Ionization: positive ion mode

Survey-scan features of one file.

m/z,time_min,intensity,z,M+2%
470.432,15.17,1.8e1,-,-
109.523,15.17,1.4e1,-,-
520.460,15.18,3.4e1,-,-
185.984,15.18,1.5e1,-,-
698.603,15.18,1.4e1,-,-
519.444,15.18,1.2e1,-,-
381.177,15.18,8.7e0,-,-
471.295,15.19,5.2e1,-,-
165.990,15.19,4.6e1,-,-
508.454,15.19,3.9e1,-,-
624.607,15.19,3.6e1,-,-
602.534,15.19,2.8e1,-,-
654.539,15.19,1.1e1,-,-
207.018,15.19,9.1e0,-,-
105.958,15.19,7.1e0,-,-
142.992,15.20,4.9e1,-,-
580.542,15.20,3.9e1,-,-
554.516,15.20,3.2e1,-,-
537.480,15.20,2.6e1,-,-
662.614,15.20,2.3e1,-,-
452.400,15.20,1.4e1,-,-
102.136,15.20,1.2e1,-,-
111.905,15.20,9.3e0,-,-
156.992,15.20,2.8e1,-,-
509.460,15.20,2.7e1,-,-
646.579,15.20,2.7e1,-,-
638.605,15.20,2.1e1,-,-
676.621,15.20,2.1e1,-,-
101.973,15.20,1.7e1,-,-
530.425,15.20,1.2e1,-,-
601.479,15.20,1.1e1,-,-
782.472,15.20,8.4e0,-,-
287.887,15.20,8.1e0,-,-
288.884,15.20,8.1e0,-,-
154.974,15.21,2.5e1,-,-
579.519,15.21,2.2e1,-,-
539.494,15.21,2.0e1,-,-
516.314,15.21,1.8e1,-,-
492.429,15.21,1.7e1,-,-
111.930,15.21,1.6e1,-,-
542.527,15.21,1.5e1,-,-
578.525,15.22,4.9e1,-,-
650.603,15.22,3.0e1,-,-
644.577,15.22,2.6e1,-,-
413.259,15.22,2.5e1,-,-
591.528,15.22,1.9e1,-,-
313.889,15.22,1.9e1,-,-
167.985,15.22,1.8e1,-,-
675.604,15.22,1.2e1,-,-
101.513,15.23,4.4e1,-,-
496.462,15.23,3.8e1,-,-
591.219,15.23,3.7e1,-,-
554.524,15.23,3.4e1,-,-
524.481,15.24,4.9e1,-,-
113.969,15.24,4.7e1,-,-
622.590,15.24,4.0e1,-,-
620.568,15.24,3.8e1,-,-
245.877,15.24,3.7e1,-,-
100.966,15.24,2.6e1,-,-
113.522,15.24,1.7e1,-,-
541.168,15.24,1.4e1,-,-
640.525,15.24,1.0e1,-,-
178.984,15.24,1.0e1,-,-
512.482,15.25,3.7e1,-,-
453.762,15.25,3.3e1,-,-
559.344,15.25,1.7e1,-,-
286.900,15.25,1.7e1,-,-
603.366,15.25,1.2e1,-,-
282.899,15.25,1.1e1,-,-
105.964,15.25,9.4e0,-,-
520.454,15.26,3.8e1,-,-
146.979,15.26,2.6e1,-,-
586.486,15.26,2.4e1,-,-
338.325,15.26,1.9e1,-,-
163.988,15.26,1.8e1,-,-
581.542,15.26,1.6e1,-,-
149.031,15.26,1.4e1,-,-
700.633,15.26,1.4e1,-,-
195.993,15.26,1.2e1,-,-
576.517,15.26,4.3e1,-,-
494.435,15.26,3.7e1,-,-
586.501,15.26,2.2e1,-,-
573.481,15.26,1.0e1,-,-
592.542,15.27,5.3e1,1,-
594.555,15.27,4.6e1,-,-
534.465,15.27,4.3e1,-,-
632.563,15.27,4.0e1,-,-
589.192,15.27,3.4e1,-,-
482.445,15.27,3.0e1,-,-
117.963,15.27,2.6e1,-,-
525.493,15.27,2.3e1,-,-
124.967,15.27,1.3e1,-,-
562.502,15.28,4.9e1,-,-
574.503,15.28,3.6e1,-,-
102.132,15.28,1.3e1,-,-
598.593,15.28,1.2e1,-,-
540.517,15.29,4.3e1,-,-
284.899,15.29,3.8e1,-,-
608.575,15.29,3.7e1,-,-
551.503,15.29,3.0e1,-,-
480.427,15.29,2.3e1,-,-
256.914,15.29,1.8e1,-,-
258.896,15.29,1.7e1,-,-
648.607,15.30,3.3e1,-,-
646.583,15.30,3.1e1,-,-
505.226,15.30,1.5e1,-,-
497.449,15.30,1.0e1,-,-
590.529,15.31,4.1e1,-,-
526.499,15.31,4.0e1,-,-
546.468,15.31,3.8e1,-,-
648.595,15.31,3.5e1,-,-
507.252,15.31,3.2e1,-,-
518.440,15.31,2.3e1,-,-
799.470,15.31,2.0e1,-,-
441.274,15.31,1.9e1,-,-
100.964,15.31,3.5e1,-,-
286.895,15.31,2.0e1,-,-
511.483,15.31,1.7e1,-,-
504.415,15.31,1.6e1,-,-
636.578,15.32,3.4e1,-,-
638.605,15.32,2.8e1,-,-
156.988,15.32,2.3e1,-,-
186.144,15.32,1.0e1,-,-
138.982,15.33,3.2e1,-,-
609.575,15.33,2.8e1,-,-
500.476,15.33,1.5e1,-,-
110.524,15.33,1.3e1,-,-
291.874,15.33,1.0e1,-,-
564.508,15.34,5.7e1,-,-
630.551,15.34,3.2e1,-,-
498.467,15.34,2.9e1,-,-
577.513,15.34,2.8e1,-,-
649.597,15.34,2.6e1,-,-
558.465,15.34,2.3e1,-,-
715.127,15.34,2.1e1,-,-
635.580,15.34,2.0e1,-,-
687.619,15.34,1.1e1,-,-
702.629,15.34,1.0e1,-,-
536.482,15.35,5.8e1,-,-
145.958,15.35,5.2e1,-,-
520.457,15.35,3.7e1,-,-
471.301,15.35,3.5e1,-,-
422.324,15.35,2.9e1,-,-
565.529,15.35,2.6e1,-,-
484.456,15.35,2.4e1,-,-
642.570,15.35,2.3e1,-,-
241.879,15.36,3.1e1,-,-
631.540,15.36,1.6e1,-,-
114.018,15.37,3.3e1,-,-
560.478,15.37,3.2e1,-,-
117.964,15.37,2.2e1,-,-
450.365,15.37,1.8e1,-,-
103.962,15.37,1.8e1,-,-
675.617,15.37,1.6e1,-,-
686.609,15.37,1.5e1,-,-
109.520,15.37,9.1e0,-,-
566.521,15.37,5.8e1,-,-
540.502,15.37,5.1e1,-,-
338.320,15.37,2.1e1,-,-
286.899,15.37,1.9e1,-,-
659.587,15.37,1.6e1,-,-
101.015,15.38,3.6e1,-,-
563.498,15.38,3.5e1,-,-
482.445,15.38,3.3e1,-,-
158.964,15.38,3.3e1,-,-
567.532,15.38,3.3e1,-,-
245.879,15.38,3.2e1,-,-
621.577,15.38,2.9e1,-,-
676.629,15.38,2.6e1,-,-
167.982,15.38,1.5e1,-,-
244.880,15.38,1.3e1,-,-
215.117,15.38,8.3e0,-,-
548.482,15.39,5.5e1,-,-
524.482,15.39,5.3e1,-,-
623.575,15.39,3.1e1,-,-
581.533,15.39,2.9e1,-,-
652.611,15.39,2.8e1,-,-
535.476,15.39,2.2e1,-,-
453.760,15.40,3.0e1,-,-
167.989,15.40,2.1e1,-,-
428.279,15.40,1.7e1,-,-
110.966,15.40,1.4e1,-,-
657.566,15.40,1.3e1,-,-
142.958,15.40,8.0e0,-,-
165.993,15.41,3.9e1,-,-
715.141,15.41,1.9e1,-,-
527.496,15.41,1.9e1,-,-
504.431,15.41,1.8e1,-,-
182.186,15.41,1.2e1,-,-
580.537,15.42,4.9e1,-,-
660.597,15.42,4.5e1,-,-
582.557,15.42,4.3e1,-,-
156.989,15.42,2.1e1,-,-
457.307,15.42,2.0e1,-,-
673.584,15.42,1.6e1,-,-
534.466,15.42,5.3e1,-,-
644.585,15.42,2.6e1,-,-
109.526,15.42,1.2e1,-,-
224.989,15.42,1.2e1,-,-
383.259,15.43,5.4e1,1,-
606.555,15.43,5.0e1,-,-
284.899,15.43,3.5e1,-,-
648.609,15.43,3.5e1,-,-
572.482,15.43,3.1e1,-,-
549.488,15.43,2.4e1,-,-
314.895,15.43,1.4e1,-,-
165.991,15.44,5.0e1,-,-
594.552,15.44,4.6e1,-,-
588.515,15.44,4.5e1,-,-
593.547,15.44,3.6e1,-,-
624.611,15.44,3.5e1,-,-
523.464,15.44,3.0e1,-,-
691.650,15.44,1.4e1,-,-
110.526,15.44,1.3e1,-,-
507.438,15.44,1.0e1,-,-
536.489,15.45,5.2e1,-,-
560.485,15.45,3.8e1,-,-
539.506,15.45,3.6e1,-,-
630.562,15.45,3.4e1,-,-
553.525,15.46,3.1e1,-,-
313.889,15.46,3.0e1,-,-
676.610,15.46,2.7e1,-,-
569.549,15.46,2.7e1,-,-
656.576,15.46,2.0e1,-,-
636.599,15.47,5.5e1,-,-
508.456,15.47,4.2e1,-,-
471.301,15.47,2.9e1,-,-
614.518,15.47,2.9e1,-,-
647.588,15.47,2.1e1,-,-
556.543,15.47,1.8e1,-,-
928.153,15.47,1.3e1,-,-
110.981,15.47,1.2e1,-,-
705.452,15.47,1.0e1,-,-
482.431,15.48,3.1e1,-,-
579.533,15.48,2.9e1,-,-
528.499,15.48,1.8e1,-,-
662.614,15.48,3.9e1,-,-
535.466,15.48,2.8e1,-,-
114.020,15.48,2.7e1,-,-
480.428,15.48,2.3e1,-,-
647.575,15.48,2.2e1,-,-
207.013,15.48,1.2e1,-,-
758.509,15.48,1.1e1,-,-
186.978,15.49,5.2e1,-,-
622.589,15.49,4.7e1,-,-
582.553,15.49,3.7e1,-,-
138.978,15.49,3.2e1,-,-
549.477,15.49,2.9e1,-,-
595.552,15.49,2.8e1,-,-
586.490,15.49,2.6e1,-,-
498.475,15.49,2.5e1,-,-
635.590,15.49,2.4e1,-,-
456.428,15.49,1.5e1,-,-
223.982,15.50,5.5e1,-,-
522.479,15.50,5.0e1,-,-
648.597,15.50,4.6e1,-,-
567.527,15.50,3.0e1,-,-
241.882,15.50,2.8e1,-,-
525.492,15.50,2.7e1,-,-
101.014,15.50,2.4e1,-,-
100.963,15.50,1.8e1,-,-
611.596,15.50,1.2e1,-,-
526.496,15.51,4.5e1,-,-
618.556,15.51,4.1e1,-,-
674.617,15.51,2.9e1,-,-
146.979,15.51,2.9e1,-,-
532.445,15.51,2.3e1,-,-
521.454,15.51,1.9e1,-,-
229.138,15.51,1.7e1,-,-
441.284,15.52,3.3e1,-,-
555.530,15.52,2.8e1,-,-
652.626,15.52,2.5e1,-,-
684.605,15.52,2.5e1,-,-
621.577,15.52,2.3e1,-,-
629.549,15.52,1.9e1,-,-
163.992,15.52,1.7e1,-,-
112.972,15.52,1.3e1,-,-
306.888,15.52,1.3e1,-,-
207.022,15.52,1.2e1,-,-
658.578,15.53,3.2e1,-,-
644.569,15.53,2.8e1,-,-
590.523,15.53,5.2e1,-,-
616.540,15.53,3.9e1,-,-
569.537,15.53,2.9e1,-,-
245.879,15.53,2.7e1,-,-
167.988,15.53,1.6e1,-,-
101.964,15.53,1.3e1,-,-
568.540,15.54,4.5e1,-,-
551.502,15.54,3.2e1,-,-
558.469,15.54,2.6e1,-,-
619.561,15.54,2.6e1,-,-
574.496,15.55,5.3e1,-,-
635.603,15.55,3.0e1,-,-
623.581,15.55,2.7e1,-,-
715.146,15.55,2.1e1,-,-
533.446,15.55,1.6e1,-,-
662.605,15.56,4.1e1,-,-
492.419,15.56,1.9e1,-,-
114.019,15.57,1.8e1,-,-
140.960,15.57,1.6e1,-,-
513.480,15.57,1.6e1,-,-
758.475,15.57,1.3e1,-,-
124.962,15.57,7.5e0,-,-
144.988,15.58,5.0e1,-,-
554.521,15.58,4.9e1,1,-
146.981,15.58,3.2e1,-,-
692.657,15.58,1.9e1,-,-
113.519,15.58,1.1e1,-,-
604.540,15.59,5.6e1,-,-
607.560,15.59,3.5e1,-,-
611.585,15.59,2.4e1,-,-
596.573,15.59,4.9e1,-,-
617.382,15.59,3.6e1,-,-
783.507,15.59,2.5e1,-,-
547.456,15.59,2.0e1,-,-
313.899,15.59,1.7e1,-,-
582.559,15.60,4.1e1,-,-
508.454,15.60,3.9e1,-,-
383.253,15.60,2.8e1,-,-
631.565,15.60,2.2e1,-,-
927.179,15.60,2.1e1,-,-
480.418,15.60,1.8e1,-,-
938.514,15.61,5.1e1,-,-
560.487,15.61,4.8e1,-,-
588.523,15.61,4.4e1,-,-
648.587,15.61,4.3e1,-,-
512.489,15.61,4.1e1,-,-
700.610,15.61,1.9e1,-,-
103.960,15.61,1.7e1,-,-
667.642,15.61,1.4e1,-,-
543.527,15.61,1.0e1,-,-
147.950,15.61,9.0e0,-,-
589.515,15.62,2.6e1,-,-
556.539,15.62,2.6e1,-,-
702.635,15.62,1.9e1,-,-
559.469,15.62,1.5e1,-,-
102.132,15.62,1.4e1,-,-
301.133,15.62,1.2e1,-,-
496.458,15.63,3.8e1,-,-
635.581,15.63,2.8e1,-,-
549.487,15.63,2.8e1,-,-
506.435,15.63,2.7e1,-,-
569.547,15.63,2.4e1,-,-
651.621,15.63,2.1e1,-,-
137.969,15.63,1.4e1,-,-
782.524,15.64,4.6e1,-,-
646.570,15.64,4.3e1,-,-
579.526,15.64,3.7e1,-,-
520.459,15.64,3.3e1,-,-
494.441,15.64,3.3e1,-,-
138.980,15.64,2.6e1,-,-
530.436,15.64,1.3e1,-,-
514.500,15.64,2.1e1,-,-
158.963,15.64,2.1e1,-,-
500.494,15.64,1.5e1,-,-
183.961,15.64,1.2e1,-,-
644.561,15.65,3.9e1,-,-
546.457,15.65,3.4e1,-,-
577.517,15.65,3.2e1,-,-
563.507,15.65,3.0e1,-,-
286.890,15.65,1.5e1,-,-
419.291,15.65,1.3e1,-,-
508.460,15.66,3.9e1,1,-
932.545,15.66,2.8e1,-,-
609.566,15.66,2.7e1,-,-
684.595,15.66,2.2e1,-,-
682.598,15.66,2.0e1,-,-
691.627,15.66,1.7e1,-,-
338.325,15.67,5.1e1,-,-
638.600,15.67,4.9e1,-,-
605.546,15.67,3.4e1,-,-
642.556,15.67,3.1e1,-,-
672.593,15.67,2.9e1,-,-
413.253,15.67,2.8e1,-,-
625.585,15.67,2.5e1,-,-
675.599,15.67,2.0e1,-,-
112.977,15.67,1.5e1,-,-
438.378,15.67,1.0e1,-,-
610.579,15.68,5.2e1,-,-
522.472,15.68,4.8e1,-,-
406.312,15.68,4.4e1,-,-
427.272,15.68,3.3e1,-,-
614.528,15.68,3.3e1,-,-
506.444,15.68,2.7e1,-,-
555.540,15.68,2.7e1,-,-
661.594,15.68,2.5e1,-,-
715.135,15.68,2.3e1,-,-
117.962,15.68,1.3e1,-,-
304.873,15.68,1.0e1,-,-
548.478,15.69,5.4e1,-,-
650.611,15.69,4.7e1,-,-
589.502,15.69,3.2e1,-,-
523.465,15.69,2.6e1,-,-
101.510,15.69,2.3e1,-,-
535.477,15.69,1.9e1,-,-
154.967,15.69,8.7e0,-,-
639.115,15.69,8.1e0,-,-
782.510,15.69,4.6e1,-,-
558.474,15.69,3.3e1,-,-
441.268,15.69,2.3e1,-,-
